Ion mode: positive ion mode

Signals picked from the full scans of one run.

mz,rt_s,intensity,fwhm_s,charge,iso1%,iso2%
338.034,22,3.2e3,1,-,-,-
255.068,22,3.1e3,1,-,-,-
129.067,22,2.9e4,2,-,-,-
114.067,22,9.2e3,2,-,-,-
113.000,22,5.3e3,2,-,-,-
249.155,22,3.7e3,1,-,-,-
283.985,22,3.5e3,4,-,-,-
287.246,23,3.2e4,2,-,-,-
298.055,23,1.4e4,2,-,-,-
332.098,23,9.1e3,2,-,-,-
264.121,23,8.7e3,2,-,-,-
487.034,23,8.3e3,2,1,13,-
274.093,23,6.7e3,3,-,-,-
471.063,23,5.7e3,2,-,-,-
568.193,23,4.6e3,2,1,25,-
292.108,23,3.8e3,2,-,-,-
138.055,23,3.4e3,2,-,-,-
102.092,23,1.3e4,1,-,-,-
689.218,23,9.7e3,2,-,-,-
705.192,23,7.1e3,2,1,23,-
177.007,23,3.5e3,5,-,-,-
247.044,23,1.5e4,2,-,-,-
346.041,23,1.1e4,2,-,-,-
343.213,23,9.2e3,2,-,-,-
345.218,23,7.1e3,2,-,-,-
369.253,23,6.9e3,2,-,-,-
361.189,23,6.7e3,2,-,-,-
272.173,23,6.3e3,2,-,-,-
363.191,23,5.6e3,1,-,-,-
329.197,23,4.9e3,2,1,24,-
517.268,23,4.7e3,1,-,-,-
244.082,23,4.2e3,2,-,-,-
225.210,23,4.0e3,1,-,-,-
136.062,24,2.3e4,2,-,-,-
348.073,24,2.2e4,2,1,8,-
188.129,24,2.2e4,1,1,12,-
112.050,24,1.3e4,2,-,-,-
277.103,24,8.9e3,2,-,-,-
324.061,24,8.7e3,2,1,8,-
362.015,24,8.2e3,2,-,-,-
176.038,24,7.1e3,2,-,-,-
144.102,24,6.1e3,2,-,-,-
327.071,24,5.0e3,2,-,-,-
187.110,24,4.8e3,2,-,-,-
314.085,24,4.3e3,2,-,-,-
229.121,24,3.9e3,1,-,-,-
330.061,24,3.8e3,2,-,-,-
371.116,24,3.7e3,2,-,-,-
152.057,24,3.6e3,2,-,-,-
499.123,24,3.4e3,1,-,-,-
385.133,24,3.2e3,2,-,-,-
293.948,24,3.1e3,2,-,-,-
172.134,24,1.5e4,2,-,-,-
405.211,24,1.1e4,2,1,16,-
192.160,24,8.8e3,2,-,-,-
179.991,24,3.3e3,10,-,-,-
145.051,24,8.1e3,2,-,-,-
192.033,24,4.9e3,2,-,-,-
275.939,24,4.4e3,3,-,-,-
207.986,24,3.3e3,7,-,-,-
193.931,25,6.2e3,7,-,-,-
223.965,25,4.0e3,8,-,-,-
613.167,25,3.7e3,3,1,29,-
218.986,25,8.1e3,2,-,-,-
316.998,25,3.7e3,5,-,-,-
203.053,25,1.5e4,4,-,-,-
163.115,25,5.1e3,2,-,-,-
161.981,25,5.0e3,7,1,15,-
172.957,25,3.2e3,5,-,-,-
136.932,26,1.6e4,9,-,-,-
204.998,26,7.6e3,7,-,-,-
265.026,26,7.2e3,5,-,-,-
236.073,26,1.2e4,10,-,-,-
218.154,26,4.1e3,7,-,-,-
169.037,26,3.4e3,3,-,-,-
218.983,27,8.2e3,6,-,-,-
169.042,27,3.5e3,3,-,-,-
236.999,27,3.2e3,5,-,-,-
195.970,27,2.0e4,9,-,-,-
203.225,29,6.3e3,8,-,-,-
232.016,29,3.5e3,3,-,-,-
223.008,29,4.0e3,6,-,-,-
123.040,30,4.8e3,7,-,-,-
255.945,30,3.8e3,5,-,-,-
257.979,30,3.2e3,4,-,-,-
159.968,31,9.7e3,6,-,-,-
156.042,31,7.1e3,8,-,-,-
646.044,31,5.3e3,5,1,20,-
203.035,31,8.2e3,3,-,-,-
146.028,31,4.7e3,4,-,-,-
192.033,31,3.3e3,2,-,-,-
316.056,31,2.9e4,2,-,-,-
141.001,31,1.5e4,1,-,-,-
77.039,31,9.9e3,2,-,-,-
88.023,31,8.1e3,1,-,-,-
194.154,31,7.1e3,22,1,7,-
136.062,32,1.7e4,2,-,-,-
160.134,32,1.1e4,2,-,-,-
188.129,32,4.0e3,3,-,-,-
140.068,32,3.7e3,3,-,-,-
